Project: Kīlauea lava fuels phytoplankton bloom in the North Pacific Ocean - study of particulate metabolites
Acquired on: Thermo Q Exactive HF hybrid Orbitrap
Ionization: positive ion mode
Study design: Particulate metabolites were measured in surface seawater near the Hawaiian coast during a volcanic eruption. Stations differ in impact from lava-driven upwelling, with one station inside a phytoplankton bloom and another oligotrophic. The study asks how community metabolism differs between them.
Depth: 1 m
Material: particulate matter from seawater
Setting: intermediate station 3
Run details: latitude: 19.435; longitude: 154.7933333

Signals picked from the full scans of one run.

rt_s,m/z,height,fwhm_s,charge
69,148.5225,4.1e4,3,-
69,129.0547,4.0e4,12,-
69,338.7965,3.7e4,3,-
70,307.1266,1.7e5,3,-
70,119.0858,1.3e5,17,-
70,162.0775,1.1e5,3,-
70,236.9854,9.8e4,118,-
70,197.9923,8.9e4,49,-
70,141.9835,6.7e4,11,-
70,167.0703,5.0e4,3,-
70,168.0098,4.4e4,3,-
70,330.8628,4.2e4,3,-
70,195.1380,4.2e4,2,-
70,344.2182,3.7e4,2,-
70,235.1693,3.7e4,2,-
70,252.1092,2.9e5,3,-
70,183.1016,2.3e5,13,-
70,139.0754,2.1e5,28,-
70,99.0141,1.1e5,6,-
70,123.0807,1.0e5,28,-
70,137.0962,9.7e4,23,-
70,160.0228,6.3e4,10,-
70,200.8771,4.8e4,10,-
70,101.0714,4.7e4,8,-
70,194.8784,4.0e4,3,-
70,94.5465,3.0e5,5,-
70,233.1496,1.1e5,5,-
70,143.0703,8.7e4,136,-
70,213.9695,5.1e4,59,-
70,195.1017,4.9e4,10,-
71,200.1646,5.5e4,2,-
71,186.0276,4.0e4,4,-
71,203.1391,2.3e5,5,-
71,162.0074,1.5e5,167,-
71,187.0942,6.8e4,3,-
71,219.0475,4.3e5,164,-
71,313.1759,2.3e5,3,-
71,215.9935,5.0e4,14,-
71,172.9908,4.3e4,6,-
71,104.9082,3.8e4,4,-
72,110.5220,1.2e5,3,-
72,140.5337,6.0e4,13,-
72,252.0456,5.8e4,35,-
72,239.9168,4.9e4,14,-
72,369.0507,4.9e4,12,-
72,197.1285,4.5e4,3,-
72,214.1152,4.4e4,9,-
72,183.1378,4.2e4,3,-
72,130.9666,2.8e5,162,-
72,119.0606,2.4e5,3,-
72,204.0493,1.6e5,3,-
72,156.1020,7.9e4,3,-
72,220.0508,6.7e4,126,-
72,238.0674,5.3e4,15,-
72,202.0335,4.5e4,2,-
73,180.0516,3.2e5,3,-
73,198.0623,2.4e5,3,-
73,180.1594,1.4e5,3,-
73,181.0594,9.6e4,3,-
73,146.1540,8.3e4,2,-
73,154.0724,6.3e4,2,-
73,152.1282,5.9e4,2,-
73,141.9587,4.4e5,170,-
73,149.9405,2.8e5,143,-
73,194.1227,1.3e5,3,-
73,117.0913,1.1e5,3,-
73,294.1448,5.8e4,2,-
73,114.9718,1.5e5,159,-
73,311.2078,7.1e4,3,-
73,160.0221,5.9e4,4,-
73,269.1133,3.8e4,2,-
73,195.1380,3.8e4,4,-
74,275.0751,2.1e5,2,-
74,216.0961,1.3e5,13,-
74,322.1875,1.2e5,3,-
74,180.5747,8.3e4,11,-
74,99.0141,7.4e4,6,-
74,166.9432,6.5e4,62,-
74,90.9482,1.1e5,78,-
74,151.9375,8.9e4,87,-
74,253.0932,5.8e4,2,-
74,162.0914,4.8e4,7,-
74,125.9613,4.4e4,12,-
74,101.0282,4.0e4,7,-
74,159.9692,4.6e5,156,-
74,218.9747,3.3e5,120,-
74,297.1922,1.6e5,3,-
74,195.1017,4.8e4,9,-
74,161.0961,4.5e4,6,-
74,263.9260,4.0e4,3,-
75,122.0603,2.2e5,3,-
75,195.9588,1.0e5,55,-
75,212.1338,6.5e4,5,-
75,193.0836,4.4e4,8,-
75,102.0554,7.6e4,29,-
75,200.0076,3.8e4,3,-
76,226.0533,1.7e5,259,-
76,239.1027,5.9e4,3,-
76,148.5225,4.9e4,14,-
76,226.0926,4.7e4,2,-
76,130.5573,4.5e4,2,-
76,242.0700,4.1e4,1,-
76,223.0636,3.6e4,7,-
76,183.1379,3.5e4,2,-
76,313.2235,1.8e5,3,-
76,165.0911,1.3e5,12,-
76,155.1067,1.1e5,92,-
76,111.0608,9.5e4,3,-
76,359.2290,7.5e4,3,-
76,122.5686,7.2e4,2,-
76,151.9787,3.9e4,2,-
76,296.6057,4.1e5,3,-
76,261.1445,2.5e5,6,-
76,99.0809,1.4e5,7,-
76,201.1471,1.1e5,7,-
76,119.0494,8.3e4,3,-
76,297.1077,6.4e4,4,-
76,301.1151,4.9e4,3,-
76,243.1341,4.9e4,4,-
76,184.5399,4.6e4,3,-
76,203.0765,4.1e4,2,-
76,297.6036,3.9e4,2,-
76,111.0124,3.8e4,5,-
76,107.0495,3.6e4,3,-
77,228.6628,7.2e5,5,-
77,173.9587,4.1e4,4,-
77,181.0859,3.7e4,5,-
77,171.0844,3.7e4,4,-
77,183.1017,1.6e5,7,-
77,135.0442,5.7e4,15,-
77,105.0339,4.1e4,8,-
77,131.9299,1.5e5,141,-
77,141.9836,6.3e4,8,-
77,167.0697,4.4e4,13,-
78,148.9771,4.7e5,164,-
78,229.1644,1.8e5,5,-
78,183.9885,7.2e4,7,-
78,214.9004,4.6e4,7,-
78,213.2833,4.5e4,7,-
78,177.0547,2.0e5,198,-
78,143.1067,1.9e5,5,-
78,213.1849,4.2e4,4,-
78,144.1020,4.2e4,13,-
78,456.3182,3.6e4,3,-
78,277.1049,8.6e4,2,-
78,204.9669,6.8e4,156,-
78,180.0881,5.4e4,2,-
78,263.9261,3.9e4,13,-
78,179.0638,3.7e4,15,-
79,256.1756,9.0e5,3,1
79,284.2069,6.5e5,3,1
79,135.9652,4.8e4,111,-
79,110.5220,1.5e5,4,-
79,253.1183,8.0e4,3,-
79,180.5746,6.1e4,3,-
79,173.9593,4.0e4,2,-
79,292.7850,3.6e4,4,-
79,201.1098,2.1e5,3,-
79,253.1481,4.4e4,1,-
79,227.2007,3.9e4,3,-
79,316.0527,3.5e4,8,-
80,184.5400,3.9e4,2,-
80,194.1289,8.0e5,3,1
80,268.1042,3.5e5,2,-
80,290.0861,1.1e5,2,-
80,270.1550,8.2e4,3,-
80,223.1077,7.3e4,2,-
80,141.9835,6.7e4,2,-
80,310.1399,5.8e4,3,-
80,231.1203,4.9e4,2,-
80,161.0962,4.3e4,53,-
80,142.0864,3.9e4,3,-
80,210.0585,4.1e5,267,-
80,275.1102,3.0e5,3,-
80,178.1227,2.3e5,6,-
80,253.1283,1.0e5,3,-
80,298.1862,6.3e4,3,-
80,180.5743,5.8e4,4,-
80,183.0365,3.8e4,5,-
81,321.1522,7.6e4,4,-
81,316.1969,6.7e4,4,-
81,222.5898,6.3e4,19,-
81,201.1472,1.3e5,4,-
81,283.1291,5.0e4,2,-
81,116.0168,4.4e4,2,-
81,200.9913,4.1e4,10,-
81,223.0967,1.3e5,36,-
81,160.0226,5.7e4,3,-
81,181.0838,3.5e4,6,-
81,198.8623,3.7e4,6,-
82,232.1545,1.1e5,5,-
82,180.1384,6.2e4,2,-
82,150.0853,6.0e4,3,-
82,265.0797,5.5e4,2,-
82,173.9586,4.1e4,5,-
82,178.0863,2.9e5,3,-
82,94.5461,2.8e5,11,-
82,127.0504,1.2e5,3,-
82,292.1525,8.0e4,3,-
82,233.1448,5.7e4,2,-
